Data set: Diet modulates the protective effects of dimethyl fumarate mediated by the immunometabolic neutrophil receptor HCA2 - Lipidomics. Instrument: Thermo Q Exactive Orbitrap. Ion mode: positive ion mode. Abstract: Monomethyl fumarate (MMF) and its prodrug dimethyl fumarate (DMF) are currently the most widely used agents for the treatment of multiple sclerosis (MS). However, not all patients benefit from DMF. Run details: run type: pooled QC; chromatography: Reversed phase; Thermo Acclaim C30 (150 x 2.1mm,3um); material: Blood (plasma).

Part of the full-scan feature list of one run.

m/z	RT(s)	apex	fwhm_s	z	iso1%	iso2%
882.604	686	3.2e6	14	-	-	-
1235.878	686	3.0e6	17	2	110	-
790.532	686	2.6e6	14	1	68	-
1599.106	686	2.5e6	11	-	-	-
1468.889	686	2.0e6	14	1	79	-
753.612	686	1.3e6	46	-	-	-
1213.375	686	1.2e6	17	2	150	-
1475.105	686	1.2e6	17	1	108	-
865.583	686	1.1e6	14	-	-	-
1674.166	686	1.0e6	14	-	-	-
1189.381	686	9.1e5	14	-	-	-
853.611	686	8.8e5	11	-	-	-
1697.152	686	8.1e5	11	-	-	-
827.589	690	1.9e6	13	-	-	-
806.568	690	1.5e6	90	-	-	-
820.582	690	1.3e6	14	1	67	-
890.589	690	1.1e6	13	-	-	-
845.650	690	1.1e6	14	-	-	-
611.542	690	1.0e6	13	-	-	-
782.570	693	7.4e6	63	1	48	-
833.585	693	4.3e6	24	-	-	-
893.561	693	2.3e6	13	1	48	-
944.558	693	2.2e6	17	1	52	-
831.638	693	1.8e6	13	-	-	-
771.642	693	1.5e6	13	-	-	-
900.572	693	1.4e6	13	-	-	-
718.575	696	1.2e7	20	1	41	-
748.586	696	9.3e6	16	1	49	12
745.623	696	3.4e6	20	-	-	-
870.661	696	1.8e6	13	-	-	-
766.537	700	4.5e6	14	-	-	-
835.667	700	4.0e6	16	-	-	-
1530.146	700	3.8e6	13	1	114	-
844.619	700	3.5e6	13	-	-	-
884.616	700	2.1e6	20	-	-	-
1226.891	700	2.0e6	23	-	-	-
1442.872	700	1.4e6	13	-	-	-
766.573	700	1.2e6	23	-	-	-
1580.161	703	9.3e6	14	1	98	54
770.607	703	8.8e6	20	1	47	-
